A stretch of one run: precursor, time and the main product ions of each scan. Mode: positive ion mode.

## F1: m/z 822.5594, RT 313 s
       m/e     Height
   184.074          4
   293.226          2
   339.289         39
   340.294         33
   385.275         20
   386.277         22
   639.495          2
   650.521          3
   763.480          4
   764.570          5
   804.545         12
   805.531          2
   822.550        100

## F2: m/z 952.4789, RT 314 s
       m/e     Height
   179.070          5
   283.093          1
   327.086         18
   443.315         15
   475.141          6
   487.343          2
   591.369         28
   635.360          3
   653.199          2
   723.535          2
   787.405          5
   813.414          4
   917.451         19
   935.412          4
   935.458          6
   952.484        100

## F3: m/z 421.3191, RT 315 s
       m/e     Height
    71.091          7
   149.024         98
   150.027        100
   151.029         55
   257.003         17
   263.155          9
   290.190         10
   291.182          8
   329.155          8
   361.745          7
   363.219          9
   370.761         13

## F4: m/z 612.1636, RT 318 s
       m/e     Height
   207.029         13
   223.063         27
   265.021          5
   266.994          5
   267.009          3
   281.051        100
   297.078         54
   299.062          7
   355.036          5
   355.069         92
   373.087         10
   595.138         39
   612.164         71

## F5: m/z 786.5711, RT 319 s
       m/e     Height
   184.073         16
   627.534          6
   645.541         20
   728.520         93
   786.565        100

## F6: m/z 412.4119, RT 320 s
       m/e     Height
   212.238         12
   230.246         31
   364.404         10
   376.396          3
   394.408         40
   395.384          8
   395.401          5
   395.419          4
   412.415        100

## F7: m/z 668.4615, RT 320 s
       m/e     Height
   159.078          2
   269.224          2
   308.197         14
   309.181          1
   361.273         28
   369.127          3
   382.233          1
   484.287          3
   527.446          8
   529.349          6
   539.259          3
   591.374          3
   595.320          9
   650.471          2
   651.383         11
   668.462        100

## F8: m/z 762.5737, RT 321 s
       m/e     Height
   184.073         14
   621.547          4
   704.523        100
   762.573         32

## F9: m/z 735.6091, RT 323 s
       m/e     Height
   184.073         25
   339.290          9
   340.295          8
   549.488          5
   550.489         47
   677.558        100

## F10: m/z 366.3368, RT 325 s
       m/e     Height
    88.114        100
   223.104          3
   279.092          4
   284.290          5
   349.301          3
   349.329          3
   349.346          7

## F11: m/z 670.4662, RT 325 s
       m/e     Height
   119.085         16
   385.295          5
   533.365          4
   653.435        100
   670.465         54

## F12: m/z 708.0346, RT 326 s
       m/e     Height
   184.072         58
   185.073         12
   186.076          8
   521.449          5
   528.475         12
   543.438          7
   652.467         29
   667.417          3
   667.443          6
   689.557         49
   704.524        100
   705.527          4
   706.494          5
   708.026         18

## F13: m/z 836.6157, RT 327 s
       m/e     Height
   184.074          5
   494.491         11
   512.504         22
   649.520          9
   650.524         17
   651.524        100
   778.538         35

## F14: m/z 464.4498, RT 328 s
       m/e     Height
   149.022          4
   165.091         13
   177.089          3
   205.123          3
   236.236         15
   264.269          7
   401.341          5
   429.374        100
   446.367          7
   446.432          5
   447.354          7
   447.382          5
   464.447         38

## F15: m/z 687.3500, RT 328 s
       m/e     Height
   149.019          4
   184.072          5
   279.154          4
   391.283          9
   392.289          7
   545.449          9
   546.462        100

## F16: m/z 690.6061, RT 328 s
       m/e     Height
   125.000          5
   184.073        100
   185.076         37
   672.550         10
   688.356          5

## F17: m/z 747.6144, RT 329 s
       m/e     Height
   184.072         21
   575.503         18
   689.557        100
   747.604         22

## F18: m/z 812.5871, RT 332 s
       m/e     Height
   184.072          9
   339.290          4
   340.293          5
   625.518         12
   626.521         18
   627.525        100
   754.537         72

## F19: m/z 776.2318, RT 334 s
       m/e     Height
   184.072         13
   223.064          4
   266.998          5
   281.052         12
   297.083          5
   341.017         12
   355.070         28
   371.101         30
   429.089         13
   445.123         15
   503.102         10
   519.147          3
   593.454          6
   717.433          4
   718.537         49
   730.538         13
   741.194         13
   776.231        100

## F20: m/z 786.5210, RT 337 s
       m/e     Height
   184.073          2
   601.518         64
   627.531          2
   645.486         31
   728.531          2
   786.522        100

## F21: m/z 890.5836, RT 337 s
       m/e     Height
   385.273         45
   387.290          5
   389.304          5
   391.321         59
   613.518        100
   855.551          6
   873.558         40
   890.581         52

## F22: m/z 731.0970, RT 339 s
       m/e     Height
   125.000          4
   184.074        100
   185.077          7

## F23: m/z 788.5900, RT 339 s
       m/e     Height
   184.073         14
   647.503          3
   730.538        100
   788.589         24

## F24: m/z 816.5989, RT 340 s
       m/e     Height
   184.074          5
   337.272          5
   339.290        100
   363.290         84
   365.307          6
   600.509          4
   627.531          9
   757.567          3
   758.557         32
   763.526          4
   781.533         14
   799.547         51

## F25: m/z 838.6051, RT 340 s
       m/e     Height
   184.074         11
   780.556        100
   838.595         32

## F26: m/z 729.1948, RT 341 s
       m/e     Height
   124.994          6
   184.073        100
   185.078         16
   219.169          7
   524.490          3
   590.328          3
   669.445          4
   670.424          4
   670.445          7
   670.473         11
   703.591          4
   704.516          4
   719.534          5
   725.549          6
   726.546          7
   726.582          6
   727.209          4
   727.547          4

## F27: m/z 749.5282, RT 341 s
       m/e     Height
   184.073         23
   313.276          5
   339.287          5
   563.508          4
   564.502         24
   691.575        100

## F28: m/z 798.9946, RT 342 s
       m/e     Height
   184.075         49
   327.287         16
   339.284         93
   363.201          8
   363.289         63
   599.523          4
   613.505        100
   613.530         18
   614.527         18
   627.551         15
   780.529         16
   780.561          8
   781.524         33

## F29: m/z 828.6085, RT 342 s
       m/e     Height
   184.073         11
   327.288          2
   339.289         43
   375.289         39
   387.288          1
   522.355          2
   639.531          2
   768.482          1
   770.551          2
   793.542          4
   810.602          5
   811.546         18
   828.598        100

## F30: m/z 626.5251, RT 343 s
       m/e     Height
   309.232          5
   309.253          3
   311.256          9
   313.265          4
   337.258          2
   337.271         11
   339.286         22
   493.427          4
   517.443          4
   573.493         43
   573.517         12
   591.502         68
   608.514          7
   609.485          5
   609.496          2
   609.526          2
   626.525        100

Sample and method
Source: Homo sapiens
Study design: Huh-7 (HuH-7 Lok) hepatoma cells with stable overexpression or shRNA knockdown of NAFLD-associated genes (GCKR, PPP1R3B, TM6SF2) were lipid-starved and loaded with oleic acid. Untargeted lipidomics compares each modified line with its vector or non-targeting control.
Material: cultured hepatoma cells
Method: positive mode QTOF lipidomics
Time: 24 h
Medium: delipidated serum DMEM
Genotype: non-targeting shRNA control
Strain: HuH-7 Lok
Treatment: oleic acid 200 uM
Data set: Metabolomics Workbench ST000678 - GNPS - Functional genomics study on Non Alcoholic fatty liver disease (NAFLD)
